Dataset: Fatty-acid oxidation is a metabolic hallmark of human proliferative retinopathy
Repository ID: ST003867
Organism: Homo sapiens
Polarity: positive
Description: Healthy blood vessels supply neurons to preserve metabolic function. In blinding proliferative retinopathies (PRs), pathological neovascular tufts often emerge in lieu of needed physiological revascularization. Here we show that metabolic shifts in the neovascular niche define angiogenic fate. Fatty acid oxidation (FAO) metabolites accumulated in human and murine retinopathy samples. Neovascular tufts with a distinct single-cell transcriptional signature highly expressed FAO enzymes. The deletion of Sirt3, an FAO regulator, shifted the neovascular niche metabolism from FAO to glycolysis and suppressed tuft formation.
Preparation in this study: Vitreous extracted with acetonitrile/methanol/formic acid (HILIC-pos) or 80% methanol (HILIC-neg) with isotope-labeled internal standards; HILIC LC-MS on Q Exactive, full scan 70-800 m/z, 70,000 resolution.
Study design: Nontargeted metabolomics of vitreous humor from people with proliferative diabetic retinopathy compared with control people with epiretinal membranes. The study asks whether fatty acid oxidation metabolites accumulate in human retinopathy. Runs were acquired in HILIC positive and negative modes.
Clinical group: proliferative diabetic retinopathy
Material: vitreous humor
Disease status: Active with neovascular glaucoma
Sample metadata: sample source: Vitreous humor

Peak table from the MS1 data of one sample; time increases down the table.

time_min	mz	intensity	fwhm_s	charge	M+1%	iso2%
6.59	327.050	9.3e4	3	-	-	-
6.60	146.060	2.8e5	4	-	-	-
6.60	159.092	2.6e5	5	-	-	-
6.60	357.347	2.4e5	4	-	-	-
6.60	219.013	1.8e5	8	-	-	-
6.60	177.075	1.6e5	6	-	-	-
6.61	266.165	7.3e5	3	1	14	-
6.61	427.389	1.9e5	3	-	-	-
6.61	327.004	1.5e5	3	-	-	-
6.61	114.100	1.3e5	4	-	-	-
6.61	130.065	1.2e5	4	-	-	-
6.61	132.081	1.1e5	2	-	-	-
6.61	462.146	1.0e5	28	-	-	-
6.62	227.079	1.4e5	5	-	-	-
6.62	449.371	1.3e5	2	-	-	-
6.62	536.165	1.3e5	44	-	-	-
6.62	305.022	1.2e5	3	-	-	-
6.62	157.076	9.0e4	4	-	-	-
6.63	184.985	4.4e5	2	-	-	-
6.63	136.112	1.4e5	3	-	-	-
6.63	425.374	1.0e5	3	-	-	-
6.64	147.092	2.0e5	3	-	-	-
6.64	782.568	1.4e5	7	1	49	-
6.64	87.055	5.6e5	16	-	-	-
6.64	139.988	3.2e5	3	-	-	-
6.64	224.012	2.0e5	6	-	-	-
6.65	184.985	1.2e6	2	-	-	-
6.65	118.065	6.3e5	7	-	-	-
6.65	113.964	5.5e5	9	-	-	-
6.65	165.113	4.7e5	10	1	8	-
6.65	158.961	4.1e5	2	-	-	-
6.65	267.112	3.2e5	6	1	11	-
6.65	97.969	3.1e5	4	-	-	-
6.65	171.993	1.8e5	3	-	-	-
6.65	162.112	1.8e5	4	-	-	-
6.65	103.956	1.8e5	8	-	-	-
6.65	287.889	1.7e5	3	-	-	-
6.65	199.988	1.5e5	3	-	-	-
6.65	118.086	1.2e5	3	-	-	-
6.65	328.915	1.2e5	3	-	-	-
6.65	111.092	1.2e5	26	-	-	-
6.65	144.102	9.0e4	3	-	-	-
6.66	173.081	9.3e4	43	-	-	-
6.67	141.000	7.2e5	12	1	7	-
6.67	234.928	1.4e5	12	-	-	-
6.67	265.089	1.0e5	6	-	-	-
6.68	114.091	7.1e5	10	-	-	-
6.68	217.107	6.0e5	3	-	-	-
6.68	149.023	5.5e5	20	-	-	-
6.68	786.601	1.4e5	4	1	43	-
6.69	155.154	4.7e5	4	1	8	-
6.69	788.617	1.5e5	5	1	47	12
6.69	214.085	9.0e4	3	-	-	-
6.70	421.340	5.2e5	4	1	25	-
6.70	399.358	3.5e5	4	1	23	-
6.71	760.585	8.1e5	4	1	45	11
6.71	758.569	2.2e5	4	1	46	-
6.72	217.107	5.5e5	10	-	-	-
6.73	203.052	1.8e5	10	-	-	-
6.74	329.316	3.7e5	4	1	18	-
6.74	184.985	3.2e5	4	-	-	-
6.74	130.050	2.8e5	8	-	-	-
6.74	158.961	2.4e5	4	-	-	-
6.74	303.884	2.2e5	3	-	-	-
6.74	139.988	1.9e5	3	-	-	-
6.74	171.993	1.4e5	4	-	-	-
6.74	140.996	1.4e5	8	-	-	-
6.74	128.951	1.2e5	4	-	-	-
6.74	130.966	1.1e5	4	-	-	-
6.74	186.981	1.1e5	4	-	-	-
6.74	121.966	1.1e5	13	-	-	-
6.74	169.977	1.1e5	19	-	-	-
6.74	199.988	1.1e5	4	-	-	-
6.74	275.889	1.0e5	6	-	-	-
6.74	140.962	9.6e4	8	-	-	-
6.74	181.988	9.5e4	4	-	-	-
6.75	117.066	1.4e6	4	1	4	-
6.75	144.138	4.7e5	4	1	8	-
6.75	359.327	1.7e5	4	1	27	-
6.76	135.003	5.7e5	9	-	-	-
6.76	174.014	4.6e5	7	-	-	-
6.76	273.938	1.0e5	6	-	-	-
6.76	270.978	9.5e4	6	-	-	-
6.78	120.081	1.4e6	2	-	-	-
6.78	303.884	2.5e5	2	-	-	-
6.78	734.569	1.5e5	5	1	54	-
6.78	319.167	1.2e5	5	1	22	-
6.78	210.050	6.0e5	2	-	-	-
6.78	102.128	5.7e5	8	-	-	-
6.79	128.131	8.9e5	2	-	-	-
6.79	520.333	2.0e5	4	1	26	-
6.80	149.060	6.6e5	2	-	-	-
6.80	361.075	1.3e5	4	-	-	-
6.81	186.981	1.4e5	4	-	-	-
6.81	355.980	1.1e5	5	-	-	-
6.81	113.060	1.0e5	42	-	-	-
6.82	393.309	1.4e6	4	1	18	3
6.82	266.011	2.0e5	5	-	-	-
6.82	190.086	2.0e5	4	-	-	-
6.82	107.049	1.1e5	4	-	-	-
